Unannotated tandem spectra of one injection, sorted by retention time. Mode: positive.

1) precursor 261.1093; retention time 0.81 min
ProductMz   norm. int.
-----------------------
92.950      29
175.108     32
215.026     38
222.944     63
233.068     51
245.082     39
261.109     999

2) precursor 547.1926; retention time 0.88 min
ProductMz   norm. int.
-----------------------
233.077     190
337.105     999
338.110     205
339.113     33

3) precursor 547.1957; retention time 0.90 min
ProductMz   norm. int.
-----------------------
233.076     140
336.956     31
337.019     63
337.101     999
338.103     225
339.111     45
365.118     37

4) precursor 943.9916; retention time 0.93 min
ProductMz   norm. int.
-----------------------
233.105     68
334.013     27
337.090     92
350.998     50
489.961     27
533.014     80
565.946     61
607.309     54
677.979     53
902.885     80
936.002     28
937.089     33
944.001     999

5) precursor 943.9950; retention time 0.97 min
ProductMz   norm. int.
-----------------------
337.095     49
375.952     31
424.491     38
486.290     30
489.122     30
517.031     44
583.231     45
634.974     45
663.356     45
677.977     33
733.161     34
750.887     37
903.059     34
943.993     999

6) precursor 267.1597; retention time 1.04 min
ProductMz   norm. int.
-----------------------
106.034     178
109.105     188
153.096     178
155.068     201
165.126     109
179.030     155
199.075     135
215.025     224
215.918     92
220.903     181
243.044     109
245.055     168
267.162     999

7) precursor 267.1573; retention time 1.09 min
ProductMz   norm. int.
-----------------------
106.044     131
125.124     174
178.998     137
183.814     40
184.223     76
191.083     100
203.119     122
209.083     171
241.044     110
243.035     171
249.140     100
263.086     195
265.231     37
267.155     999

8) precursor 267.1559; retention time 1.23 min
ProductMz   norm. int.
-----------------------
99.968      195
147.981     115
159.097     126
224.139     155
245.048     256
247.090     161
248.207     89
249.154     253
249.216     141
263.066     141
265.149     69
267.154     999

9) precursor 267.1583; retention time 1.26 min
ProductMz   norm. int.
-----------------------
94.958      268
95.093      999
105.037     761
127.074     283
139.070     656
141.087     656
145.008     805
245.044     761
251.116     776
265.142     627
265.246     552

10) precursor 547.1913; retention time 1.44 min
ProductMz   norm. int.
-----------------------
233.080     136
337.102     999
338.104     190

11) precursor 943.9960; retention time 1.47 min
ProductMz   norm. int.
-----------------------
335.196     53
358.213     45
362.821     66
470.753     66
480.483     121
677.842     66
683.400     125
769.969     36
927.422     23
944.004     999

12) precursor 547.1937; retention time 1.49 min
ProductMz   norm. int.
-----------------------
233.073     157
337.104     999
338.070     39
338.111     213

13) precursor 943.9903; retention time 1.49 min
ProductMz   norm. int.
-----------------------
275.279     95
289.937     65
303.891     112
424.401     84
457.169     71
557.646     83
568.993     76
571.150     57
627.019     83
677.948     55
799.508     64
849.682     65
901.943     64
943.990     999

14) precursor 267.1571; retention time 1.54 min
ProductMz   norm. int.
-----------------------
106.036     180
113.057     49
141.093     98
155.081     116
191.104     127
209.078     113
249.125     145
251.123     101
251.177     32
254.053     130
263.083     133
267.158     999

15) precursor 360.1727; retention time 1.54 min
ProductMz   norm. int.
-----------------------
105.035     383
122.093     100
149.029     51
161.027     121
162.969     91
163.079     999
164.047     79
164.078     126
181.019     86
255.199     175

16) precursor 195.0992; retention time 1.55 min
ProductMz   norm. int.
-----------------------
97.998      106
125.099     106
134.091     110
151.072     28
179.093     125
195.099     999

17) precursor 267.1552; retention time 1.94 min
ProductMz   norm. int.
-----------------------
99.049      119
99.126      207
231.092     207
245.063     182
249.189     68
265.244     195
267.158     999

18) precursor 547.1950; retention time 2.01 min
ProductMz   norm. int.
-----------------------
233.082     149
234.080     33
337.041     50
337.105     999
338.058     33
338.110     236

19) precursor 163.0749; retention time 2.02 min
ProductMz   norm. int.
-----------------------
105.008     109
105.031     476
163.078     999

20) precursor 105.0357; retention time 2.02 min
ProductMz   norm. int.
-----------------------
82.964      125
105.035     999

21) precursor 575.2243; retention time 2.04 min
ProductMz   norm. int.
-----------------------
189.037     51
215.016     92
233.073     128
261.061     77
261.110     605
311.162     65
337.021     54
337.105     885
338.045     47
338.107     143
365.132     999
366.064     45
366.138     338
367.147     108

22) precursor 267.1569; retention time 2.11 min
ProductMz   norm. int.
-----------------------
105.037     176
141.130     95
209.129     157
225.129     59
227.028     225
246.234     121
265.064     134
265.257     160
267.158     999

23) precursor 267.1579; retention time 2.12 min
ProductMz   norm. int.
-----------------------
163.117     140
178.994     58
207.100     89
209.107     105
219.008     37
237.093     74
247.200     87
263.080     72
265.084     66
267.158     999

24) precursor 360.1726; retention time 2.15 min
ProductMz   norm. int.
-----------------------
105.027     100
105.986     120
106.011     98
149.006     68
149.064     124
151.097     81
163.075     999
164.085     192
233.062     71
240.890     69
322.954     86
336.227     105
356.052     73
357.245     88

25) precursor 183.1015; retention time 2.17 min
ProductMz   norm. int.
-----------------------
101.988     289
113.891     158
113.967     186
121.092     172
131.976     179
141.960     390
155.066     130
159.970     999
167.116     49
179.981     137
183.099     682

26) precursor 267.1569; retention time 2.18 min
ProductMz   norm. int.
-----------------------
105.038     204
125.071     49
223.091     165
225.027     162
233.175     92
238.937     152
248.132     122
249.153     119
265.174     119
267.155     999

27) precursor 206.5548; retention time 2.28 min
ProductMz   norm. int.
-----------------------
105.035     999
106.037     143
150.093     199
160.991     156
179.004     156

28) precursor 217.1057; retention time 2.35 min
ProductMz   norm. int.
-----------------------
105.033     999
147.054     302
160.994     343
161.996     276
196.991     187
201.137     291
213.263     94
215.009     640

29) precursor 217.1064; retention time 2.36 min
ProductMz   norm. int.
-----------------------
105.033     999
106.039     209
160.975     333
179.004     91
197.008     639
197.882     145
198.019     113
215.023     451

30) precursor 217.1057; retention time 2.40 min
ProductMz   norm. int.
-----------------------
105.001     226
105.037     741
105.993     54
125.004     204
160.994     290
179.001     261
185.039     127
197.015     601
199.124     137
201.128     156
205.000     67
215.027     239
217.106     999

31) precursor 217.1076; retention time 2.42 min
ProductMz   norm. int.
-----------------------
105.031     999
115.992     48
160.969     140
165.992     118
174.953     86
178.999     234
195.045     328
197.007     86
204.058     91
217.105     403

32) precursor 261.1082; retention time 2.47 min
ProductMz   norm. int.
-----------------------
220.093     67
261.108     999

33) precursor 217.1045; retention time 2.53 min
ProductMz   norm. int.
-----------------------
105.036     815
106.039     412
160.997     251
183.098     264
195.054     340
197.001     287
215.028     999
217.106     963

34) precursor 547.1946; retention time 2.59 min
ProductMz   norm. int.
-----------------------
233.077     121
337.105     999
338.109     145

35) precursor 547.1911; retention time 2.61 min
ProductMz   norm. int.
-----------------------
233.082     147
337.106     999
338.110     210

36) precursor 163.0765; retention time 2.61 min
ProductMz   norm. int.
-----------------------
105.037     999
106.034     156
135.048     74
139.960     72

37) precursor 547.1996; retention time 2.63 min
ProductMz   norm. int.
-----------------------
233.081     108
337.104     999
338.060     44
338.110     172

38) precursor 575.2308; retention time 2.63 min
ProductMz   norm. int.
-----------------------
160.980     46
233.077     80
261.072     51
261.113     362
261.215     48
262.125     53
262.916     43
337.034     40
337.107     915
338.103     166
365.140     999
366.106     97
366.135     169
367.126     40

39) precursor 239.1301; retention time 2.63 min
ProductMz   norm. int.
-----------------------
85.098      118
105.032     124
106.033     120
109.132     63
139.103     114
163.076     999

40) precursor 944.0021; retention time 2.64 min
ProductMz   norm. int.
-----------------------
156.935     81
337.112     42
365.130     51
455.139     48
500.988     59
527.252     39
528.991     71
566.936     52
637.340     43
663.374     42
733.144     41
859.398     39
940.981     40
943.998     999

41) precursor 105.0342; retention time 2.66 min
ProductMz   norm. int.
-----------------------
105.035     999
105.074     223
105.320     74

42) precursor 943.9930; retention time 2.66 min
ProductMz   norm. int.
-----------------------
302.976     50
337.104     112
352.952     64
424.504     36
491.346     35
532.293     42
586.976     38
599.140     45
609.147     42
657.941     60
664.343     47
729.077     40
940.904     50
943.988     999

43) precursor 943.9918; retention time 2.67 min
ProductMz   norm. int.
-----------------------
249.042     81
365.162     100
424.478     132
449.140     64
524.920     59
567.103     62
592.169     93
663.299     72
677.914     74
742.322     66
757.394     72
770.960     64
902.010     132
943.983     999

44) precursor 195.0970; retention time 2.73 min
ProductMz   norm. int.
-----------------------
135.118     71
175.981     227
195.096     999

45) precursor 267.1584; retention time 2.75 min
ProductMz   norm. int.
-----------------------
95.942      209
105.035     999
137.122     523
173.008     813
184.931     244
205.039     628
212.971     488
215.019     453
228.055     767
249.155     279
249.183     488
250.266     476
264.092     523

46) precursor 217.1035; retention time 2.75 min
ProductMz   norm. int.
-----------------------
105.034     999
107.035     163
160.993     209
177.090     170
199.078     140
199.101     196
215.028     313
217.107     748

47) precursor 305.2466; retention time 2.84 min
ProductMz   norm. int.
-----------------------
107.069     999
149.062     528
209.192     281
241.093     405
245.061     363
247.021     421
247.094     157
264.074     413
281.024     380
282.003     578
288.761     371
301.137     495

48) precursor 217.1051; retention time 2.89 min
ProductMz   norm. int.
-----------------------
105.009     160
105.035     999
106.026     226
109.103     142
123.103     98
160.955     145
160.987     199
179.004     228
195.019     133
196.979     128
197.010     270
199.107     69
215.018     319
217.107     994

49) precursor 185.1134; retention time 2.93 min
ProductMz   norm. int.
-----------------------
105.035     133
123.088     228
145.096     49
163.121     234
178.993     260
179.950     130
181.127     153
183.141     127
185.113     999

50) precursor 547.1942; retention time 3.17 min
ProductMz   norm. int.
-----------------------
233.050     32
233.079     152
337.101     999
338.047     37
338.103     122

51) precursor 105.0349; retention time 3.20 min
ProductMz   norm. int.
-----------------------
104.069     115
105.036     999

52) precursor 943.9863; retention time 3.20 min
ProductMz   norm. int.
-----------------------
331.094     55
337.093     79
340.016     51
365.139     97
441.007     87
445.246     55
570.975     75
649.124     51
667.144     128
698.911     73
807.200     77
901.977     72
902.034     120
943.989     999

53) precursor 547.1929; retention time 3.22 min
ProductMz   norm. int.
-----------------------
233.076     194
337.103     999
338.112     193

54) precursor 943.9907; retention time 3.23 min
ProductMz   norm. int.
-----------------------
250.053     74
302.982     84
360.957     84
423.128     58
487.114     56
491.061     73
633.140     80
653.054     70
663.370     54
717.074     48
809.301     67
820.901     76
940.985     78
943.992     999

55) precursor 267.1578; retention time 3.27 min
ProductMz   norm. int.
-----------------------
133.080     138
203.168     152
215.030     111
215.074     232
248.258     97
249.260     77
250.171     108
265.178     83
267.156     999

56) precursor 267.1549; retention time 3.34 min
ProductMz   norm. int.
-----------------------
95.076      135
153.057     121
160.995     130
169.017     73
185.046     98
193.048     52
211.132     132
226.032     62
249.144     87
263.084     107
267.157     999

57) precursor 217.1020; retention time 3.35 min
ProductMz   norm. int.
-----------------------
105.035     999
106.021     70
159.101     83
195.054     80
195.225     30
197.019     67
199.134     54
201.042     55
201.121     67
204.976     79
215.021     149
217.104     466

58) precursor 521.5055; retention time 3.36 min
ProductMz   norm. int.
-----------------------
233.053     232
233.084     232
235.075     183
237.075     180
331.066     165
337.107     999
342.927     225
350.006     266
365.053     157
366.141     198
368.963     213
453.923     165
498.461     165
507.474     382

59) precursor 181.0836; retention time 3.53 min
ProductMz   norm. int.
-----------------------
135.118     66
137.959     104
141.952     116
157.924     134
157.973     76
159.962     164
163.065     128
165.079     86
173.043     106
181.083     999

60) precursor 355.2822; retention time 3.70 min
ProductMz   norm. int.
-----------------------
105.035     172
142.950     199
163.070     176
181.085     134
196.993     138
225.141     184
233.075     145
279.238     157
315.116     184
315.191     142
332.008     203
335.011     46
355.278     999

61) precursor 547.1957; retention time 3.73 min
ProductMz   norm. int.
-----------------------
233.081     157
337.102     999
338.109     274

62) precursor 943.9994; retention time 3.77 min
ProductMz   norm. int.
-----------------------
312.958     117
312.987     109
335.166     104
338.109     112
365.145     224
371.967     134
480.480     126
569.987     115
626.955     120
663.352     115
867.450     120
921.993     117
941.500     109
944.004     999

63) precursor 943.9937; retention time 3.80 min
ProductMz   norm. int.
-----------------------
167.946     55
337.123     79
338.023     55
366.141     38
408.826     38
543.011     36
661.315     47
663.353     37
664.334     39
678.002     36
682.951     39
699.164     36
810.978     41
943.999     999

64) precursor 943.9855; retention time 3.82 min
ProductMz   norm. int.
-----------------------
408.054     133
549.293     80
590.732     154
610.533     189
659.438     89
662.351     127
670.960     106
677.966     124
736.105     130
741.037     139
748.068     127
750.314     100
867.326     95
943.988     999

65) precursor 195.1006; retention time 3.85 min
ProductMz   norm. int.
-----------------------
194.124     300
195.100     999
195.440     35

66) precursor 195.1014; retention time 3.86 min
ProductMz   norm. int.
-----------------------
170.959     95
172.980     116
176.010     86
177.125     157
195.099     999

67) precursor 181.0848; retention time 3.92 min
ProductMz   norm. int.
-----------------------
88.934      262
97.970      221
105.036     184
115.006     160
139.115     150
157.046     190
157.955     214
159.963     330
163.829     51
165.088     109
171.094     262
181.082     999

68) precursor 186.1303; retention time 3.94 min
ProductMz   norm. int.
-----------------------
76.993      129
99.064      132
109.067     91
145.105     284
145.927     138
163.021     193
163.113     999
167.070     100
169.093     155
179.992     114
181.090     167
181.120     366
182.124     290

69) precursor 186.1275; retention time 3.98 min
ProductMz   norm. int.
-----------------------
79.019      140
127.093     200
143.064     91
145.103     140
163.119     999
165.116     85
167.078     122
179.051     118
181.103     76
181.131     283

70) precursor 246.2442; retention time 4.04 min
ProductMz   norm. int.
-----------------------
105.031     150
106.086     51
131.935     133
145.982     114
228.199     112
228.227     78
246.247     999

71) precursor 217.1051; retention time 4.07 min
ProductMz   norm. int.
-----------------------
105.034     634
154.980     165
160.987     155
178.999     178
182.134     124
189.029     130
195.039     152
197.012     222
199.164     193
200.164     117
201.998     162
204.045     206
215.018     314
217.106     999

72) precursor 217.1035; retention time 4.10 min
ProductMz   norm. int.
-----------------------
105.015     291
105.036     999
156.082     182
160.958     357
176.200     109
178.995     394
187.029     218
196.966     230
197.012     515
204.053     285
215.000     242
215.024     787
217.100     690

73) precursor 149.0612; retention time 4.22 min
ProductMz   norm. int.
-----------------------
105.032     180
149.059     999

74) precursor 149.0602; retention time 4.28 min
ProductMz   norm. int.
-----------------------
105.032     109
149.060     999

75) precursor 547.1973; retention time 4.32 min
ProductMz   norm. int.
-----------------------
233.078     202
337.105     999
338.108     173
339.108     37

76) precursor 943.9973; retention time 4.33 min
ProductMz   norm. int.
-----------------------
293.152     95
314.774     63
337.059     128
338.099     114
345.233     77
364.969     98
407.074     70
541.213     61
658.214     96
661.099     82
781.295     130
827.273     61
941.635     54
943.989     999

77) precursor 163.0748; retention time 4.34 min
ProductMz   norm. int.
-----------------------
105.009     115
105.036     772
105.056     55
163.079     999

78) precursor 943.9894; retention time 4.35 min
ProductMz   norm. int.
-----------------------
109.069     107
307.049     68
337.098     78
340.109     77
402.951     85
435.119     61
491.946     52
586.145     69
656.029     55
677.976     65
704.270     64
748.183     88
904.039     72
943.994     999

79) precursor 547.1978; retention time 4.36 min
ProductMz   norm. int.
-----------------------
233.086     102
337.020     44
337.105     999
338.104     145

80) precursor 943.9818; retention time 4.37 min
ProductMz   norm. int.
-----------------------
215.057     65
331.197     90
338.108     106
338.894     81
388.052     72
399.108     80
513.093     65
551.010     78
603.019     62
633.294     65
635.324     68
664.362     60
733.070     71
943.990     999

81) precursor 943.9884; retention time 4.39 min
ProductMz   norm. int.
-----------------------
239.149     61
271.154     45
337.106     74
355.078     50
392.789     44
404.973     77
499.210     48
621.889     95
628.245     46
647.139     67
663.380     53
790.008     46
880.982     55
943.983     999

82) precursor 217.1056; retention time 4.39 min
ProductMz   norm. int.
-----------------------
105.033     999
105.096     67
106.002     157
106.032     138
136.957     225
160.991     228
197.009     165
197.026     138
198.150     187
215.031     281

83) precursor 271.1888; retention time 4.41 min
ProductMz   norm. int.
-----------------------
105.035     145
147.124     77
149.023     89
211.098     72
229.079     59
229.171     45
229.199     57
230.175     77
234.035     63
235.176     67
247.091     57
263.088     50
267.017     32
271.188     999

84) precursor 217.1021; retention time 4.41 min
ProductMz   norm. int.
-----------------------
105.035     999
160.989     66
179.006     310
180.007     38
183.093     167
197.016     244
215.006     686
215.029     338

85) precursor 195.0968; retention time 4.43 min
ProductMz   norm. int.
-----------------------
176.112     207
195.099     999

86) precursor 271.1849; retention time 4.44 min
ProductMz   norm. int.
-----------------------
95.085      185
97.102      185
105.036     213
143.103     108
149.068     93
167.107     160
195.129     118
197.015     70
235.080     95
248.077     98
265.945     58
271.187     999

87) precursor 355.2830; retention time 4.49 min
ProductMz   norm. int.
-----------------------
105.027     153
153.155     279
233.086     121
273.044     107
285.067     127
285.178     115
295.156     147
330.930     153
337.025     109
346.229     52
349.316     78
353.111     167
353.256     107
355.286     999

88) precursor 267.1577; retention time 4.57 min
ProductMz   norm. int.
-----------------------
177.044     109
189.095     208
193.099     154
197.005     121
245.039     124
247.220     94
265.117     133
267.155     999

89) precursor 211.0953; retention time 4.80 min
ProductMz   norm. int.
-----------------------
105.033     819
106.034     285
149.019     347
149.063     999
149.189     49
150.068     477

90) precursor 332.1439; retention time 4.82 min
ProductMz   norm. int.
-----------------------
106.034     166
149.034     244
149.062     999
150.068     305
160.999     123
172.011     107
179.007     115
226.220     131
243.163     145
276.986     139
298.091     145
313.273     99
315.125     220
316.122     75

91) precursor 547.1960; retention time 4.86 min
ProductMz   norm. int.
-----------------------
233.079     175
337.105     999
338.102     114
339.113     48

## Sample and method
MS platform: maXis
Study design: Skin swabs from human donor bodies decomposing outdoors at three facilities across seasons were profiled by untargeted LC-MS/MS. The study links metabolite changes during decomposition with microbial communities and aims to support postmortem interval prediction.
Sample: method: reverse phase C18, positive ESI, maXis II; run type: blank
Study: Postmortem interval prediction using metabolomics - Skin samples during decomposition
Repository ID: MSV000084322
